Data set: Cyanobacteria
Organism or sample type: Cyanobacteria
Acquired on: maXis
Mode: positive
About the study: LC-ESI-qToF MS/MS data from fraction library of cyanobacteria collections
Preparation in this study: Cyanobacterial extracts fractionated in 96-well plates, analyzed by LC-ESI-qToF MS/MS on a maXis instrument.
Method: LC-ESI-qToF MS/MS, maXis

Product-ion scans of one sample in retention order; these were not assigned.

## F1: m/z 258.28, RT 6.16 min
47.25 / 7
95.08 / 5
105.07 / 7
119.02 / 6
125.13 / 7
142.97 / 6
157.02 / 5
161.13 / 6
177.04 / 5
183.14 / 7
197.05 / 5
208.19 / 5
211.07 / 6
214.93 / 9
215.18 / 6
218.10 / 6
219.96 / 6
227.08 / 6
231.06 / 5
242.20 / 6
256.17 / 6
256.26 / 7
256.30 / 7
257.96 / 4
258.28 / 100

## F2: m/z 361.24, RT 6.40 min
119.09 / 4
131.08 / 5
136.12 / 4
147.08 / 4
150.07 / 5
153.05 / 3
159.11 / 3
175.15 / 3
189.10 / 4
191.11 / 4
193.08 / 4
205.08 / 4
226.94 / 4
230.12 / 8
231.10 / 4
241.20 / 4
244.09 / 4
271.13 / 4
272.13 / 6
295.18 / 4
311.46 / 4
330.26 / 4
341.19 / 5
341.21 / 4
342.23 / 3
343.37 / 4
359.22 / 11
361.23 / 100

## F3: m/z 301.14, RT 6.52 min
110.11 / 2
117.07 / 3
119.09 / 4
123.11 / 2
124.19 / 3
129.07 / 3
131.09 / 2
135.12 / 2
140.15 / 2
147.12 / 2
149.10 / 3
171.12 / 4
172.12 / 2
181.09 / 3
183.12 / 3
191.14 / 2
202.13 / 2
217.16 / 2
218.94 / 2
224.17 / 2
235.83 / 2
245.08 / 6
259.28 / 4
283.21 / 2
283.93 / 2
285.22 / 5
301.14 / 100
301.22 / 9

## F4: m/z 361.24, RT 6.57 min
78.66 / 7
122.10 / 8
129.07 / 8
131.08 / 8
147.08 / 7
151.07 / 7
158.96 / 10
161.06 / 8
165.08 / 7
175.11 / 8
181.10 / 9
191.07 / 20
199.15 / 9
215.14 / 36
220.17 / 8
226.95 / 13
231.10 / 11
232.10 / 7
233.14 / 12
297.92 / 8
301.15 / 10
301.22 / 14
318.25 / 8
319.20 / 7
341.21 / 11
359.23 / 19
361.24 / 100
361.32 / 10

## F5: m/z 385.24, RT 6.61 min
145.07 / 2
154.96 / 3
165.06 / 3
167.08 / 2
173.01 / 3
177.02 / 2
184.12 / 3
191.91 / 3
195.13 / 2
209.68 / 2
217.08 / 3
221.12 / 3
231.11 / 2
243.21 / 2
245.11 / 3
250.95 / 2
257.12 / 3
263.19 / 3
281.12 / 3
290.13 / 2
307.10 / 3
317.21 / 2
335.03 / 3
344.70 / 2
383.41 / 2
385.06 / 2
385.24 / 100
385.36 / 3

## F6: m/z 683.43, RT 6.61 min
147.08 / 3
155.06 / 3
183.14 / 3
215.07 / 3
226.95 / 3
237.09 / 4
257.14 / 3
301.14 / 3
321.14 / 3
346.21 / 3
359.24 / 2
382.13 / 3
385.25 / 4
386.24 / 2
403.25 / 3
409.22 / 3
492.88 / 3
493.21 / 3
499.21 / 4
578.35 / 2
597.32 / 2
598.32 / 2
599.33 / 2
609.34 / 4
615.89 / 3
681.48 / 2
683.35 / 4
683.43 / 100

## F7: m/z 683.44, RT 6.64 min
54.25 / 2
135.06 / 2
163.07 / 2
199.68 / 2
236.16 / 2
249.21 / 2
356.95 / 2
367.23 / 2
369.19 / 2
375.20 / 2
381.25 / 2
386.25 / 2
396.53 / 2
397.20 / 2
419.23 / 2
434.21 / 2
436.67 / 2
495.26 / 2
542.25 / 2
544.32 / 2
561.09 / 2
571.13 / 2
578.44 / 2
596.76 / 2
631.96 / 2
650.10 / 2
683.43 / 100
683.58 / 3

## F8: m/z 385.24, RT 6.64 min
133.06 / 5
135.08 / 5
166.06 / 5
191.05 / 5
216.11 / 6
233.10 / 5
246.05 / 5
249.92 / 5
253.09 / 6
253.16 / 5
254.17 / 5
262.15 / 5
265.90 / 6
285.46 / 5
288.91 / 5
299.15 / 5
314.41 / 6
325.19 / 5
337.18 / 5
383.23 / 11
383.28 / 4
383.36 / 5
385.23 / 100

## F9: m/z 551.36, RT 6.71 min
87.80 / 3
105.07 / 2
149.13 / 3
155.07 / 2
198.21 / 2
215.08 / 2
227.12 / 2
235.16 / 2
248.20 / 2
263.12 / 2
287.14 / 3
296.10 / 3
337.13 / 3
365.24 / 2
366.89 / 2
389.13 / 2
410.64 / 3
417.02 / 2
417.60 / 3
425.21 / 2
425.83 / 2
427.16 / 2
458.31 / 3
465.25 / 3
466.26 / 5
477.14 / 3
551.25 / 3
551.36 / 100

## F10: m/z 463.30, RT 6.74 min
98.03 / 8
127.03 / 7
147.96 / 6
171.01 / 7
176.04 / 9
181.09 / 7
186.09 / 15
188.07 / 8
203.14 / 7
232.13 / 11
252.06 / 7
277.09 / 9
335.20 / 5
337.17 / 6
349.92 / 7
377.19 / 7
394.19 / 7
396.11 / 7
396.89 / 7
406.38 / 10
410.52 / 9
419.18 / 7
420.25 / 7
442.97 / 7
461.20 / 7
463.30 / 100

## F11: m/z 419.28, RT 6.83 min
127.03 / 2
155.07 / 2
197.04 / 2
207.10 / 3
215.07 / 2
217.03 / 2
219.10 / 9
232.11 / 2
233.11 / 2
247.13 / 5
255.04 / 2
278.87 / 2
279.06 / 2
280.14 / 2
287.17 / 2
291.13 / 4
297.06 / 2
302.91 / 2
304.62 / 2
309.13 / 2
319.23 / 3
322.90 / 2
330.19 / 2
333.16 / 2
359.18 / 2
385.22 / 2
419.18 / 12
419.28 / 100

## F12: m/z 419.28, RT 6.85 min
132.09 / 4
144.07 / 4
174.90 / 3
212.07 / 3
216.13 / 4
229.08 / 3
235.13 / 4
266.55 / 3
276.12 / 4
279.05 / 4
291.12 / 3
293.13 / 4
293.17 / 3
313.15 / 4
332.03 / 5
335.19 / 10
336.99 / 4
339.08 / 3
342.21 / 4
351.46 / 4
358.13 / 3
359.20 / 3
360.22 / 6
373.25 / 4
373.84 / 4
385.23 / 4
419.18 / 22
419.28 / 100

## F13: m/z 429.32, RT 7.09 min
131.08 / 8
140.15 / 6
162.94 / 6
181.08 / 5
215.35 / 6
223.06 / 5
226.95 / 10
227.95 / 5
274.11 / 6
277.10 / 6
288.14 / 5
310.24 / 7
311.63 / 6
314.04 / 6
314.18 / 6
341.21 / 8
341.56 / 5
348.60 / 6
350.89 / 9
358.51 / 5
361.20 / 7
365.41 / 6
393.30 / 6
427.07 / 6
427.20 / 6
427.26 / 7
427.30 / 11
429.32 / 100

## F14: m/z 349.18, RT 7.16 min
105.07 / 7
145.10 / 8
173.11 / 9
195.67 / 7
201.08 / 7
212.20 / 7
220.14 / 8
233.15 / 10
235.13 / 8
251.11 / 7
261.18 / 7
265.07 / 8
270.31 / 15
270.49 / 8
271.32 / 7
275.16 / 9
300.93 / 8
301.18 / 8
301.23 / 13
304.18 / 11
324.09 / 11
327.04 / 7
327.15 / 7
347.18 / 10
347.22 / 10
347.26 / 14
349.05 / 7
349.18 / 100

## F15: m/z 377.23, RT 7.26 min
136.08 / 8
241.06 / 8
249.09 / 7
282.18 / 7
282.78 / 8
296.20 / 7
299.20 / 7
310.20 / 7
311.13 / 8
321.18 / 8
375.20 / 13
375.29 / 5
377.17 / 6
377.23 / 100

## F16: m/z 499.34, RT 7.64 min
184.51 / 6
191.47 / 4
226.95 / 13
232.11 / 5
237.11 / 5
238.37 / 5
245.03 / 5
284.92 / 5
300.20 / 5
329.31 / 7
343.14 / 5
350.90 / 5
354.86 / 6
356.22 / 5
366.33 / 5
369.24 / 5
372.24 / 4
377.16 / 5
416.25 / 5
417.26 / 5
423.25 / 4
438.27 / 5
439.28 / 31
440.29 / 9
441.28 / 7
482.33 / 7
497.83 / 4
499.34 / 100

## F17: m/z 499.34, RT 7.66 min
121.06 / 3
149.10 / 3
154.06 / 3
159.11 / 3
172.10 / 3
200.86 / 3
211.14 / 3
220.12 / 3
226.95 / 9
259.17 / 4
327.19 / 3
327.23 / 3
355.23 / 3
356.22 / 4
362.92 / 2
395.73 / 3
419.13 / 4
424.26 / 3
439.28 / 24
440.29 / 6
441.27 / 3
454.47 / 2
456.21 / 2
457.29 / 3
459.35 / 5
481.32 / 8
497.49 / 2
499.34 / 100

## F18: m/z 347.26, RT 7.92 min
141.96 / 7
227.14 / 8
230.12 / 6
235.13 / 7
242.07 / 7
243.13 / 8
286.33 / 6
288.93 / 6
293.07 / 7
299.20 / 6
330.64 / 6
345.15 / 7
345.24 / 8
347.19 / 19
347.26 / 100

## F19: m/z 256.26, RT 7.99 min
51.29 / 4
61.71 / 4
103.08 / 5
105.41 / 4
109.10 / 5
121.97 / 3
130.96 / 5
156.94 / 3
178.99 / 5
188.02 / 4
197.25 / 5
213.92 / 5
215.03 / 3
223.66 / 4
233.15 / 4
234.14 / 3
237.22 / 5
238.26 / 4
252.95 / 5
256.26 / 100

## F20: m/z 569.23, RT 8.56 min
57.30 / 5
158.96 / 5
171.08 / 5
226.95 / 6
228.11 / 6
294.94 / 8
310.91 / 6
314.84 / 5
336.12 / 5
362.93 / 11
366.90 / 5
427.42 / 7
430.91 / 4
436.85 / 5
438.82 / 6
446.86 / 6
452.85 / 6
463.62 / 5
475.66 / 6
497.85 / 5
505.98 / 7
566.70 / 5
567.18 / 6
567.23 / 5
569.16 / 5
569.23 / 100
569.34 / 6
569.45 / 5

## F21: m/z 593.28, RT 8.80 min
133.08 / 1
274.85 / 2
288.92 / 2
406.23 / 2
432.19 / 2
440.39 / 1
447.23 / 2
448.21 / 3
460.23 / 4
461.23 / 4
492.24 / 2
492.27 / 2
505.23 / 3
506.24 / 1
511.25 / 2
524.78 / 2
528.70 / 2
533.26 / 10
534.26 / 9
535.26 / 3
547.47 / 2
562.37 / 3
564.23 / 4
565.28 / 2
578.26 / 2
591.36 / 3
593.28 / 100
593.61 / 1

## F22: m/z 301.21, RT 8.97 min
107.09 / 3
109.10 / 4
112.11 / 3
145.12 / 3
155.18 / 5
156.18 / 4
187.17 / 3
194.89 / 4
212.85 / 3
217.14 / 3
221.22 / 3
225.15 / 4
235.12 / 3
238.22 / 3
239.25 / 6
240.24 / 9
257.24 / 8
258.25 / 12
259.25 / 3
259.29 / 3
276.26 / 5
277.27 / 5
299.35 / 3
301.10 / 3
301.14 / 7
301.17 / 7
301.21 / 100
301.29 / 3

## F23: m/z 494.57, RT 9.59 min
155.09 / 9
158.96 / 5
226.95 / 17
236.87 / 9
242.25 / 8
242.28 / 10
243.29 / 8
275.11 / 9
288.92 / 9
356.91 / 8
362.93 / 11
363.71 / 11
381.29 / 32
382.30 / 16
452.49 / 8
459.80 / 8
490.97 / 7
492.37 / 7
494.56 / 100
494.80 / 5

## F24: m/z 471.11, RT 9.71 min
116.05 / 10
135.05 / 6
172.12 / 24
173.12 / 7
175.11 / 5
200.95 / 5
207.11 / 6
244.00 / 5
269.96 / 6
286.04 / 5
288.03 / 9
336.80 / 7
392.20 / 5
395.19 / 6
404.35 / 5
463.81 / 5
466.54 / 4
467.34 / 9
467.55 / 5
468.32 / 7
468.53 / 9
471.11 / 100
471.19 / 6
471.33 / 16

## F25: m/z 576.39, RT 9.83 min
103.37 / 11
158.96 / 9
219.11 / 7
226.96 / 5
251.13 / 8
263.16 / 7
288.92 / 6
298.17 / 8
321.31 / 7
388.84 / 8
399.91 / 9
442.87 / 24
497.95 / 7
506.78 / 8
533.07 / 7
565.89 / 13
570.39 / 11
573.39 / 28
573.45 / 6
573.91 / 8
574.41 / 15
574.46 / 7
576.22 / 8
576.38 / 100
576.49 / 5

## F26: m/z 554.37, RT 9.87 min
113.14 / 5
158.97 / 5
195.09 / 4
211.12 / 5
214.05 / 4
226.96 / 4
232.14 / 5
235.15 / 5
254.13 / 5
269.22 / 4
329.24 / 5
334.86 / 4
352.89 / 4
417.25 / 5
463.26 / 4
468.21 / 6
508.46 / 4
518.83 / 5
524.36 / 5
543.38 / 5
551.89 / 5
552.40 / 4
552.62 / 6
554.10 / 5
554.37 / 100
554.45 / 4
554.55 / 5
554.75 / 10

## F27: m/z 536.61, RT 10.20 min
158.96 / 14
169.03 / 8
200.94 / 10
254.28 / 7
268.30 / 7
274.80 / 9
284.33 / 9
306.90 / 8
314.28 / 7
322.97 / 9
332.82 / 6
335.04 / 7
344.27 / 6
344.77 / 12
356.83 / 7
404.92 / 7
418.63 / 7
419.21 / 8
466.31 / 7
476.98 / 8
489.80 / 8
495.30 / 100
496.30 / 41
515.30 / 7
533.33 / 8
536.29 / 8
536.57 / 5
536.61 / 23

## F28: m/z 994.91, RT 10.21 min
158.97 / 4
200.96 / 6
226.95 / 21
240.34 / 4
320.87 / 4
329.20 / 5
362.92 / 4
388.85 / 4
457.85 / 4
521.52 / 4
522.51 / 4
522.60 / 100
523.32 / 6
523.41 / 6
523.60 / 49
524.60 / 14
524.82 / 4
527.56 / 4
529.53 / 4
581.37 / 4
719.86 / 4
808.10 / 5
813.78 / 4
855.90 / 5
880.79 / 4
909.53 / 4
921.27 / 4
945.73 / 4

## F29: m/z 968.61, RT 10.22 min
106.95 / 8
158.96 / 8
226.95 / 31
263.14 / 8
294.94 / 7
311.15 / 8
330.23 / 8
360.87 / 8
362.93 / 12
420.90 / 14
430.92 / 17
446.91 / 8
494.57 / 31
495.30 / 100
495.56 / 25
496.30 / 42
497.31 / 14
511.31 / 10
514.87 / 7
522.42 / 8
522.59 / 12
523.61 / 8
536.32 / 8
790.25 / 8
948.79 / 9
966.87 / 8
968.26 / 8
968.63 / 15

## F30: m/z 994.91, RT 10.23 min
226.95 / 16
323.10 / 4
329.23 / 4
341.16 / 4
382.85 / 5
401.36 / 4
465.23 / 5
514.14 / 4
515.89 / 5
520.33 / 4
520.59 / 4
522.44 / 4
522.59 / 100
522.81 / 4
523.60 / 38
524.61 / 12
573.79 / 4
583.87 / 5
596.73 / 4
686.46 / 4
719.85 / 4
861.08 / 4
894.21 / 5
911.93 / 5
928.63 / 5
950.76 / 4
969.82 / 5
994.89 / 7

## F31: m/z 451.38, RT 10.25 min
131.67 / 4
175.93 / 4
178.99 / 4
186.37 / 4
201.18 / 3
226.95 / 4
228.23 / 3
232.91 / 3
256.27 / 3
318.58 / 3
318.87 / 5
321.69 / 3
374.48 / 3
381.30 / 8
382.30 / 5
413.27 / 6
414.26 / 4
449.37 / 2
449.48 / 3
451.27 / 2
451.38 / 100

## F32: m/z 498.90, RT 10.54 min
158.96 / 17
181.94 / 8
184.89 / 10
226.95 / 100
227.95 / 6
228.95 / 16
229.52 / 6
247.18 / 6
250.89 / 9
292.92 / 6
294.94 / 13
296.86 / 7
320.86 / 7
362.92 / 23
362.98 / 7
363.93 / 6
365.64 / 7
366.91 / 7
388.76 / 6
388.86 / 10
430.91 / 11
434.92 / 7
466.31 / 6
495.57 / 12
496.29 / 13
496.56 / 5
496.80 / 11
498.54 / 7

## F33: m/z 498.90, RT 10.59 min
108.08 / 7
158.96 / 24
159.97 / 7
184.89 / 8
226.95 / 100
228.95 / 12
242.28 / 7
294.22 / 12
294.94 / 7
298.91 / 7
320.86 / 7
362.93 / 26
364.94 / 7
430.89 / 7
433.19 / 7
447.90 / 7
455.11 / 8
495.57 / 12
496.57 / 12

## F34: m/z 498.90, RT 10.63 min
108.74 / 7
158.96 / 21
159.97 / 7
175.95 / 6
198.91 / 9
201.18 / 5
226.95 / 100
227.96 / 6
243.95 / 6
252.86 / 8
294.93 / 13
295.17 / 6
320.87 / 6
360.32 / 5
362.92 / 26
363.94 / 7
386.87 / 5
411.05 / 6
422.79 / 6
431.93 / 5
452.47 / 6
458.97 / 6
495.57 / 18
496.32 / 18
496.57 / 17
496.82 / 6
497.24 / 5
497.32 / 6

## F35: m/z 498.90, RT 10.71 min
158.97 / 24
226.95 / 100
227.96 / 8
228.96 / 14
252.88 / 8
294.94 / 5
320.87 / 6
362.93 / 23
363.93 / 8
364.93 / 7
384.79 / 7
384.99 / 8
388.85 / 12
430.91 / 14
467.29 / 6
491.81 / 7
492.89 / 8
495.57 / 18
496.58 / 6
496.83 / 10
498.51 / 7
498.98 / 8
499.28 / 8

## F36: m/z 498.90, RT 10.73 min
158.96 / 14
226.95 / 100
227.95 / 9
230.31 / 3
239.07 / 4
252.89 / 4
264.13 / 4
268.88 / 4
284.27 / 4
289.14 / 4
294.94 / 6
296.86 / 4
320.87 / 10
335.99 / 3
352.82 / 5
362.93 / 11
388.85 / 5
433.35 / 4
456.16 / 3
495.50 / 4
495.57 / 16
495.80 / 5
496.57 / 7
496.82 / 4
497.28 / 3
497.34 / 4
498.50 / 5
498.80 / 4

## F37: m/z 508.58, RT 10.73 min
158.96 / 5
174.94 / 6
226.95 / 30
252.88 / 5
256.27 / 6
256.32 / 5
257.27 / 7
267.59 / 7
267.82 / 5
272.18 / 5
284.33 / 6
306.90 / 13
323.23 / 5
327.21 / 5
363.83 / 6
370.77 / 6
404.74 / 5
419.77 / 6
441.09 / 8
489.80 / 5
506.54 / 5
508.58 / 100

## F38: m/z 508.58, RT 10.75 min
140.96 / 7
158.96 / 11
226.95 / 23
227.96 / 10
254.88 / 9
256.26 / 7
257.32 / 6
306.89 / 14
308.92 / 5
371.17 / 11
371.35 / 6
380.17 / 7
393.88 / 7
434.90 / 6
439.14 / 6
439.96 / 7
442.86 / 6
451.80 / 8
469.36 / 9
469.82 / 9
469.92 / 7
471.80 / 6
489.80 / 4
506.43 / 6
506.74 / 7
508.35 / 7
508.58 / 100

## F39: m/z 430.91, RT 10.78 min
90.98 / 4
110.44 / 4
158.96 / 11
226.95 / 100
227.95 / 4
294.94 / 5
296.98 / 5
320.86 / 11
327.99 / 4
362.92 / 5
363.93 / 3
428.34 / 3
429.24 / 4
429.31 / 3
431.21 / 4
431.27 / 5

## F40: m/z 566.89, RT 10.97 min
147.01 / 7
158.96 / 66
226.95 / 100
228.96 / 6
254.29 / 7
270.28 / 7
282.31 / 8
294.94 / 41
295.93 / 8
309.33 / 9
311.16 / 7
362.93 / 56
363.89 / 8
363.94 / 9
388.87 / 8
396.36 / 7
416.85 / 7
430.91 / 49
432.91 / 6
441.30 / 7
456.96 / 7
467.51 / 6
498.90 / 12
500.92 / 7
533.32 / 8
557.39 / 7
563.62 / 7
566.61 / 6

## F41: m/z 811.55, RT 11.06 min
49.99 / 9
108.06 / 10
158.96 / 22
226.95 / 18
239.05 / 9
301.09 / 11
373.11 / 14
381.31 / 12
385.18 / 8
429.16 / 10
430.91 / 11
457.08 / 8
457.21 / 9
461.35 / 12
497.30 / 11
498.31 / 10
509.69 / 8
569.33 / 16
583.35 / 9
597.36 / 9
608.87 / 10
634.87 / 9
723.50 / 8
794.55 / 11
809.51 / 11
809.57 / 12
811.55 / 100
811.68 / 10

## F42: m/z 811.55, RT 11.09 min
73.99 / 7
146.12 / 12
184.03 / 7
184.07 / 7
185.04 / 9
200.96 / 8
226.95 / 30
268.94 / 8
294.95 / 8
301.09 / 7
319.25 / 7
353.30 / 8
374.13 / 8
382.39 / 7
385.18 / 13
386.18 / 12
411.94 / 7
430.92 / 8
451.31 / 7
497.31 / 14
522.60 / 8
527.27 / 7
569.35 / 10
573.12 / 7
611.37 / 9
807.54 / 8
809.54 / 10
811.56 / 100

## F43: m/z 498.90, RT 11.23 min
157.14 / 7
158.97 / 15
184.89 / 7
204.09 / 9
226.95 / 100
227.96 / 21
252.87 / 7
294.94 / 8
296.95 / 6
362.93 / 43
363.92 / 13
374.21 / 10
386.88 / 7
388.87 / 7
399.22 / 6
403.96 / 7
430.33 / 8
430.90 / 6
431.09 / 8
431.29 / 7
482.25 / 6
495.24 / 7
495.57 / 10
495.85 / 9
496.32 / 14
496.56 / 15
497.33 / 14
497.37 / 7

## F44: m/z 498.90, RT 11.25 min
158.65 / 3
158.96 / 17
175.96 / 3
184.89 / 3
226.95 / 100
227.96 / 9
229.36 / 3
242.93 / 3
261.15 / 3
294.94 / 4
306.89 / 3
320.86 / 3
362.92 / 19
364.92 / 3
373.88 / 3
388.85 / 4
428.23 / 4
430.92 / 6
431.93 / 3
451.49 / 3
452.36 / 3
495.57 / 14
495.83 / 3
495.94 / 3
496.44 / 3
496.58 / 7
497.27 / 3
497.37 / 2

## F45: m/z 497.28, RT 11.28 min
56.25 / 6
90.98 / 7
105.50 / 6
113.34 / 8
158.96 / 26
222.99 / 7
226.95 / 100
227.95 / 20
229.16 / 6
242.29 / 6
294.94 / 13
358.77 / 6
362.92 / 35
363.94 / 6
430.92 / 11
431.93 / 6
440.52 / 6
455.13 / 6
455.34 / 6
471.79 / 6
488.04 / 6
490.82 / 6
494.27 / 8
494.57 / 67
495.42 / 6
495.57 / 43
497.30 / 8
497.57 / 6

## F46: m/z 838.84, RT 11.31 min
158.96 / 37
161.07 / 7
177.11 / 8
198.97 / 8
226.95 / 100
294.94 / 20
314.35 / 7
362.92 / 20
396.33 / 8
397.27 / 9
430.91 / 46
432.27 / 7
471.80 / 7
488.88 / 8
498.90 / 11
520.27 / 7
566.89 / 28
567.91 / 8
583.86 / 9
615.91 / 8
634.88 / 27
702.86 / 18
703.86 / 9
739.69 / 10
770.84 / 11
771.83 / 7
835.43 / 8
838.55 / 8

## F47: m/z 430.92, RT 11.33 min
158.96 / 35
159.97 / 14
184.89 / 7
213.04 / 6
226.95 / 100
227.30 / 7
227.96 / 13
228.96 / 7
252.88 / 15
294.88 / 10
294.94 / 6
362.92 / 6
363.82 / 6
413.31 / 7
428.31 / 5
429.31 / 7
431.18 / 7
431.31 / 9

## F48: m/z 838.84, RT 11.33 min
158.96 / 31
165.13 / 12
218.92 / 8
226.95 / 100
227.96 / 10
294.94 / 15
301.18 / 8
319.49 / 8
362.93 / 14
363.93 / 10
430.92 / 26
432.92 / 9
498.89 / 19
498.96 / 8
499.91 / 11
564.90 / 8
566.89 / 36
634.88 / 14
634.96 / 8
683.76 / 10
702.87 / 33
750.84 / 10
768.68 / 8
771.51 / 9
771.88 / 10
779.58 / 9
836.54 / 9
838.83 / 12

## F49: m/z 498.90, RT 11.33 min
67.90 / 10
71.63 / 6
90.97 / 6
158.96 / 22
158.99 / 9
176.40 / 8
226.95 / 100
227.00 / 7
227.95 / 12
294.93 / 13
362.93 / 15
363.93 / 5
430.91 / 6
433.93 / 8
434.90 / 7
495.56 / 7
496.31 / 8
496.57 / 9
497.31 / 18

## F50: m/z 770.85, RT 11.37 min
95.09 / 6
158.97 / 28
158.99 / 9
226.95 / 100
230.89 / 6
243.94 / 7
277.15 / 6
294.94 / 14
362.92 / 22
363.93 / 7
364.93 / 11
417.00 / 6
430.92 / 32
431.90 / 7
438.51 / 6
441.29 / 6
442.92 / 7
443.33 / 10
444.35 / 7
474.93 / 6
498.90 / 27
566.89 / 14
634.88 / 16
700.55 / 7
702.86 / 9
702.93 / 8
707.49 / 7
770.84 / 9

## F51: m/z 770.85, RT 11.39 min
88.74 / 8
130.08 / 8
152.07 / 8
158.96 / 33
159.96 / 10
170.96 / 9
226.95 / 100
227.96 / 11
228.96 / 19
279.00 / 12
362.93 / 23
363.93 / 9
364.93 / 9
389.87 / 12
415.35 / 9
430.91 / 50
432.96 / 9
464.51 / 10
498.90 / 52
500.91 / 12
566.89 / 46
604.99 / 10
634.88 / 44
635.87 / 9
669.40 / 11
702.87 / 10
767.69 / 10
770.85 / 14
